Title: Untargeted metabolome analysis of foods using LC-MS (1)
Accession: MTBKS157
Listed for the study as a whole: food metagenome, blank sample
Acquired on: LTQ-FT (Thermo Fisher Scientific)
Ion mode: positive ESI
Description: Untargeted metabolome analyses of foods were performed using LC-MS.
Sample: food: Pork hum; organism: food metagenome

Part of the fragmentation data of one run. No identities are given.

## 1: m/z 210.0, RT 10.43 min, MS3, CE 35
- 110.0=19
- 138.1=9
- 164.2=41
- 192.1=100

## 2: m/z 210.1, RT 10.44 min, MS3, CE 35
- 110.0=27
- 137.9=5
- 164.0=63
- 192.0=100

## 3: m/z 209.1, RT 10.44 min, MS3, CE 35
- 110.0=4
- 153.9=5
- 180.0=100
- 181.0=20
- 192.0=12

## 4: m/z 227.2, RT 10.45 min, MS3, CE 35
- 110.0=10
- 137.6=6
- 180.4=7
- 209.3=60
- 210.1=100
- 224.2=12

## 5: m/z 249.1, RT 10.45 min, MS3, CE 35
- 112.0=100
- 160.0=19
- 178.1=21
- 232.0=100

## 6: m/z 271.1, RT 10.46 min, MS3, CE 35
- 198.0=14
- 200.1=4
- 227.1=12
- 253.0=100
- 254.1=29

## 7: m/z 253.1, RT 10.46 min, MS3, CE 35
- 145.9=41
- 152.1=67
- 171.8=27
- 192.1=24
- 196.0=20
- 208.0=28
- 209.2=20
- 210.1=32
- 225.1=100
- 236.2=66

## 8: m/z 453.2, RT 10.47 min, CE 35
- 210.2=9
- 227.1=100

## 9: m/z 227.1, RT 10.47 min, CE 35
- 110.0=6
- 137.9=7
- 156.1=7
- 180.1=11
- 209.1=31
- 210.1=100

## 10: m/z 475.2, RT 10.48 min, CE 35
- 249.1=100
- 339.1=8
- 406.9=4

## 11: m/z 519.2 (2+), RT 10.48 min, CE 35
- 253.1=7
- 271.2=100
- 501.2=4

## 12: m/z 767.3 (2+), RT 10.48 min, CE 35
- 519.2=100
- 1015.3=30

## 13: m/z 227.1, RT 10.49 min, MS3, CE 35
- 110.0=6
- 137.9=8
- 156.1=6
- 180.1=12
- 209.1=35
- 210.0=100

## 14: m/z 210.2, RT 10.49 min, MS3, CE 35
- 109.8=25
- 137.7=16
- 164.0=39
- 182.2=7
- 192.0=100

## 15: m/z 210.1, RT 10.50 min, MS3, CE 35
- 110.0=27
- 137.8=9
- 164.0=65
- 192.1=100

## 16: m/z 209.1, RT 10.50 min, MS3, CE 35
- 109.9=5
- 153.9=6
- 180.0=100
- 181.0=29
- 192.0=12

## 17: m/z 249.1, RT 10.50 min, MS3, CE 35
- 111.9=100
- 160.0=18
- 178.0=20
- 231.1=5
- 232.1=70

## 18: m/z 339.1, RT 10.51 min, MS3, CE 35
- 271.1=100

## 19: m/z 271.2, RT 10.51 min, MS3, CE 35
- 198.1=17
- 200.1=5
- 227.1=9
- 253.1=100
- 254.1=33

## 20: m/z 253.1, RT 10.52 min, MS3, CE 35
- 146.0=27
- 152.0=27
- 172.0=57
- 196.2=18
- 207.2=31
- 208.2=57
- 209.0=57
- 225.2=60
- 235.3=73
- 236.1=100

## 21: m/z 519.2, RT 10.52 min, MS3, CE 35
- 253.1=9
- 271.1=100

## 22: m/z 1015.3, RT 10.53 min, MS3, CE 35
- 519.3=38
- 767.2=100
- 789.4=15

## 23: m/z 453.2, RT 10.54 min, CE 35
- 210.1=7
- 227.1=100
- 285.1=6

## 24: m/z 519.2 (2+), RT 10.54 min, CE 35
- 253.1=7
- 271.1=100
- 501.2=4

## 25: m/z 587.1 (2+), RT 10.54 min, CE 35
- 519.4=100
- 655.1=15

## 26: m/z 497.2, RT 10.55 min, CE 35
- 271.1=100

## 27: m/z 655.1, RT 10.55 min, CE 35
- 519.3=100
- 587.2=40
- 609.2=10

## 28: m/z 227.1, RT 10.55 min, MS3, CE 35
- 81.3=5
- 109.9=43
- 137.8=7
- 155.9=16
- 209.2=32
- 210.1=100

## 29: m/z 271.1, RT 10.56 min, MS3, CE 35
- 198.1=14
- 200.1=7
- 227.1=11
- 253.1=100
- 254.1=40

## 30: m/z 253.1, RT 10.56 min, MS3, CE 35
- 146.1=19
- 151.9=50
- 171.0=13
- 172.0=100
- 196.3=28
- 207.2=35
- 209.1=53
- 210.3=11
- 225.1=21
- 235.8=98

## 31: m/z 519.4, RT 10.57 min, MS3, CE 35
- 253.1=8
- 271.1=100
- 501.2=4

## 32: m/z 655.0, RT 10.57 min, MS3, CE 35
- 519.3=100
- 587.2=38
- 609.2=11

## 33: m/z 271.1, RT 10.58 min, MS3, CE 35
- 198.1=13
- 200.0=8
- 227.1=14
- 253.1=100
- 254.1=33

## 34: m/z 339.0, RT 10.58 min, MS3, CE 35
- 271.1=100
- 314.9=7

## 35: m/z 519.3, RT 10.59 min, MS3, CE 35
- 253.2=6
- 254.1=3
- 271.1=100

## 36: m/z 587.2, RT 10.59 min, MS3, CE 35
- 519.2=100
- 541.2=4

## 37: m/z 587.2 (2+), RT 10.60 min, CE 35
- 519.3=100
- 541.3=3
- 655.0=11

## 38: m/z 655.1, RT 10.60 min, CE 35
- 519.2=100
- 587.1=41
- 609.1=12

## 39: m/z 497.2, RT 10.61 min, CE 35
- 271.1=100
- 407.1=4

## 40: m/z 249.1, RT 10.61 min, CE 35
- 112.0=99
- 160.0=20
- 178.1=25
- 232.0=100

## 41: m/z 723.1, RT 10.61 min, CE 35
- 519.2=21
- 587.1=100
- 609.2=3
- 655.1=74
- 677.1=97
- 699.9=8

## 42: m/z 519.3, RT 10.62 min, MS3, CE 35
- 253.0=7
- 254.1=3
- 271.1=100

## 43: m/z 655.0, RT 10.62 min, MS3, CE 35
- 519.3=100
- 587.1=47
- 609.1=14

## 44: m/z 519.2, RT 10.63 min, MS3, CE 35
- 253.1=7
- 254.1=3
- 271.2=100

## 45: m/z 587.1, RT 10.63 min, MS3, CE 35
- 519.3=100

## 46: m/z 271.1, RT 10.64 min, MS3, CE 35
- 198.1=20
- 200.1=6
- 210.1=3
- 227.1=15
- 253.0=100
- 254.1=30

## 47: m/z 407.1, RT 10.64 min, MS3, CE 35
- 271.2=8
- 339.2=100

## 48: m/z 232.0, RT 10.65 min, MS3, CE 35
- 94.9=4
- 159.9=100
- 214.0=4

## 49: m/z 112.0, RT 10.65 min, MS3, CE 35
- 94.9=100

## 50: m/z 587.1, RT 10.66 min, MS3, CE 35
- 519.2=100
- 541.4=6

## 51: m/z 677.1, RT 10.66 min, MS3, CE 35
- 541.3=38
- 609.1=100
- 631.1=74

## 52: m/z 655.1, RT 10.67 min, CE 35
- 519.2=100
- 587.1=42
- 609.1=12

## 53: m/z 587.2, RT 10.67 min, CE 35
- 519.2=100
- 541.3=3

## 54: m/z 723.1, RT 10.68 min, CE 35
- 519.3=21
- 587.1=100
- 655.0=71
- 677.0=91
- 699.9=5

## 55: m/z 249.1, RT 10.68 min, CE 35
- 112.0=100
- 160.0=13
- 178.1=20
- 232.0=87

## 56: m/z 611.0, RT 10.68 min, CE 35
- 339.0=20
- 407.0=22
- 474.9=100
- 542.8=79
- 564.9=32

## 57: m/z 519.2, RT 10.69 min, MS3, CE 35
- 253.1=8
- 271.1=100
- 501.3=3
- 502.4=4

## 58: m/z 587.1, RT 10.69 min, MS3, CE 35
- 519.3=100

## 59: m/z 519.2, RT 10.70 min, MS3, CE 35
- 253.1=7
- 254.0=3
- 271.1=100
- 501.3=5

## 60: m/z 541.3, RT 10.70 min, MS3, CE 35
- 198.2=9
- 241.6=3
- 271.2=34
- 512.2=100
- 524.2=85
